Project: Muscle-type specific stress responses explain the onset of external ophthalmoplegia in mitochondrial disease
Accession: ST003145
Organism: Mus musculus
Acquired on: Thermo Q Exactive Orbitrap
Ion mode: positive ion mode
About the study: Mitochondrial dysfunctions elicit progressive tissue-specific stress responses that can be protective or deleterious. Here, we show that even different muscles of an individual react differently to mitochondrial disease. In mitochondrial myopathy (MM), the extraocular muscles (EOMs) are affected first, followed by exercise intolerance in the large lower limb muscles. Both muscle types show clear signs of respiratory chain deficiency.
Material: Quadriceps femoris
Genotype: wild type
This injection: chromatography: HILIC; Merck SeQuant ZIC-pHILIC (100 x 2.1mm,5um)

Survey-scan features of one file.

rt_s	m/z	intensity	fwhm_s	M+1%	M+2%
260	286.064	5.2e5	15	17	-
260	221.116	3.4e5	14	-	-
260	117.066	2.7e5	13	-	-
260	246.115	2.6e5	20	-	-
260	464.958	1.6e5	18	-	-
261	184.097	2.9e6	15	-	-
261	213.011	1.5e6	16	8	-
261	134.027	1.4e6	15	5	-
261	86.096	1.2e6	15	-	-
261	213.099	5.6e5	71	-	-
261	220.127	4.9e5	13	-	-
261	318.976	4.3e5	16	-	-
261	461.211	3.4e5	12	-	-
261	311.169	2.6e5	18	-	-
261	326.056	2.3e5	20	-	-
261	348.064	2.1e5	16	-	-
261	169.047	2.0e5	16	-	-
261	220.136	1.8e5	15	-	-
261	120.066	1.5e5	12	-	-
262	220.107	5.8e5	15	-	-
264	160.133	1.7e6	15	9	-
264	234.077	1.6e6	41	-	-
264	296.994	6.5e5	18	-	-
264	253.004	4.5e5	16	-	-
264	336.986	1.8e5	18	-	-
264	220.206	1.6e5	18	-	-
264	275.011	1.6e5	15	-	-
265	230.139	1.9e6	18	15	-
265	132.102	1.2e6	25	8	-
265	145.142	1.1e6	23	-	-
265	231.022	8.3e5	16	12	-
265	156.999	5.2e5	11	-	-
265	191.029	5.2e5	15	-	-
265	129.055	2.0e5	16	-	-
265	267.106	2.0e5	13	-	-
265	358.994	1.7e5	18	-	-
265	253.128	1.5e5	14	-	-
265	231.084	1.4e5	15	-	-
266	59.061	7.9e5	35	-	-
268	162.113	1.9e5	20	-	-
268	185.092	1.3e5	9	-	-
269	182.048	2.0e5	20	-	-
269	295.140	1.9e5	21	-	-
269	327.008	1.8e5	41	-	-
269	157.059	1.5e5	11	-	-
271	225.132	1.7e5	73	-	-
271	136.076	1.4e5	26	-	-
272	284.112	2.5e5	16	-	-
272	257.113	2.2e5	16	-	-
273	258.170	2.0e6	21	17	-
273	270.109	2.2e5	16	-	-
273	176.030	2.0e5	13	-	-
273	216.022	1.6e5	13	-	-
274	106.972	2.0e6	6	-	-
274	104.071	1.8e6	48	-	-
274	90.055	7.7e5	27	-	-
274	132.066	7.1e5	22	10	-
274	255.145	4.6e5	30	-	-
274	144.066	2.7e5	40	-	-
274	132.077	2.6e5	67	-	-
274	268.089	2.0e5	13	-	-
274	205.118	1.6e5	35	-	-
275	323.121	3.2e5	22	-	-
276	139.073	3.5e5	9	-	-
276	156.954	2.7e5	11	-	-
276	174.998	1.6e5	15	-	-
276	325.089	1.4e5	13	-	-
278	269.101	4.8e5	13	-	-
278	99.055	2.1e5	18	-	-
278	196.947	1.7e5	12	-	-
278	281.295	1.5e5	35	-	-
279	106.972	1.8e6	23	-	-
280	112.039	3.8e5	9	-	-
280	274.165	2.1e5	18	-	-
280	261.121	2.0e5	63	-	-
282	128.958	3.1e5	21	-	-
283	124.112	1.7e6	16	9	-
283	139.073	3.5e5	7	-	-
283	210.087	3.4e5	13	-	-
283	258.109	3.1e5	15	-	-
283	207.113	2.6e5	18	-	-
283	318.103	1.4e5	18	-	-
283	112.051	1.3e5	18	-	-
285	149.092	2.6e5	12	-	-
286	103.039	1.7e5	11	-	-
287	114.066	1.6e6	5	-	-
287	187.058	1.4e6	21	7	-
287	317.100	1.2e6	14	-	-
287	182.102	1.2e6	22	-	-
287	165.076	9.6e5	20	-	-
287	339.082	6.1e5	13	13	-
287	128.949	3.7e5	42	-	-
287	178.053	2.9e5	15	-	-
287	147.065	2.4e5	20	-	-
287	256.059	1.8e5	77	-	-
288	139.050	2.7e6	12	7	-
288	82.053	2.0e6	15	-	-
288	61.040	7.3e5	42	-	-
289	269.124	5.0e5	21	-	-
289	184.170	3.7e5	40	-	-
289	234.982	1.4e5	15	-	-
290	139.042	4.4e5	12	-	-
290	231.161	3.6e5	16	-	-
290	160.097	2.2e5	22	-	-
290	173.129	2.1e5	18	-	-
290	305.189	1.6e5	13	-	-
290	251.989	1.4e5	20	-	-
290	136.056	1.4e5	9	-	-
292	342.239	1.0e6	27	-	-
292	173.092	1.3e5	22	-	-
293	239.139	8.9e5	75	17	-
293	59.061	7.6e5	9	-	-
293	126.066	7.2e5	15	-	-
293	211.997	2.8e5	18	-	-
293	176.092	1.6e5	15	-	-
294	74.097	2.1e6	9	-	-
294	242.114	9.2e5	19	-	-
294	137.059	4.8e5	13	-	-
294	200.165	1.9e5	13	-	-
294	216.233	1.8e5	20	-	-
294	100.112	1.3e5	15	-	-
296	125.071	3.5e5	18	-	-
296	472.175	2.4e5	28	-	-
296	136.057	2.1e5	9	-	-
296	343.242	2.0e5	23	-	-
297	243.117	1.4e5	6	-	-
299	158.030	7.3e5	3	-	-
299	162.076	2.7e5	47	-	-
299	85.028	2.1e5	6	-	-
299	159.065	1.8e5	9	-	-
299	271.092	1.6e5	7	-	-
300	192.069	1.6e6	12	-	-
300	146.118	1.3e6	16	12	-
300	96.044	4.8e5	13	-	-
300	72.081	3.9e5	8	-	-
300	174.058	2.9e5	14	-	-
300	214.051	2.8e5	12	-	-
300	236.033	2.8e5	15	-	-
300	172.116	2.5e5	28	-	-
300	189.011	2.1e5	17	-	-
300	186.076	1.6e5	9	-	-
301	193.144	4.5e5	141	-	-
301	219.136	2.3e5	9	-	-
302	142.086	4.8e5	37	-	-
302	111.092	2.6e5	13	-	-
302	85.028	2.1e5	6	-	-
302	57.034	2.1e5	19	-	-
302	281.259	2.0e5	8	-	-
303	229.059	2.3e5	7	-	-
306	114.059	8.5e5	12	-	-
306	70.065	5.5e5	9	-	-
306	229.136	5.0e5	9	-	-
306	347.977	4.7e5	15	-	-
306	144.102	2.0e5	22	-	-
306	431.959	1.9e5	6	-	-
306	131.118	1.3e5	22	-	-
307	229.143	2.7e6	21	-	-
307	198.023	9.6e5	13	-	-
307	318.191	7.4e5	20	-	-
307	114.074	6.6e5	12	-	-
307	229.177	4.8e5	15	-	-
307	114.054	4.7e5	14	-	-
307	58.065	4.5e5	29	-	-
307	369.958	2.5e5	17	-	-
307	384.295	2.1e5	14	-	-
307	310.176	1.9e5	23	-	-
308	114.071	2.3e6	10	14	52
308	114.061	1.2e6	8	-	-
308	293.071	8.3e5	10	-	-
308	72.081	7.7e5	10	-	-
308	227.134	4.6e5	10	-	-
308	409.977	2.8e5	15	-	-
308	95.024	1.7e5	8	-	-
308	60.081	1.4e5	16	-	-
308	55.018	1.3e5	14	-	-
309	145.178	2.5e5	21	-	-
309	75.100	1.7e5	15	-	-
310	242.012	2.0e6	13	-	-
310	228.122	2.0e6	13	-	-
310	271.089	1.9e6	9	-	-
310	263.994	1.9e6	16	-	-
310	303.987	9.5e5	15	-	-
310	229.248	7.8e5	22	-	-
310	325.995	6.9e5	16	-	-
310	199.057	6.5e5	12	-	-
310	57.288	4.7e5	20	-	-
310	355.071	3.5e5	12	-	-
310	59.073	3.4e5	19	-	-
310	177.075	3.1e5	20	-	-
310	493.959	2.7e5	15	-	-
310	152.022	2.5e5	24	-	-
310	59.072	2.3e5	14	-	-
310	352.198	2.3e5	12	-	-
310	155.093	2.2e5	12	-	-
310	218.211	1.3e5	8	-	-
310	91.687	1.3e5	9	-	-
311	86.071	1.5e6	16	-	-
311	229.063	6.7e5	20	-	-
311	229.173	6.2e5	14	-	-
311	143.082	2.8e5	15	-	-
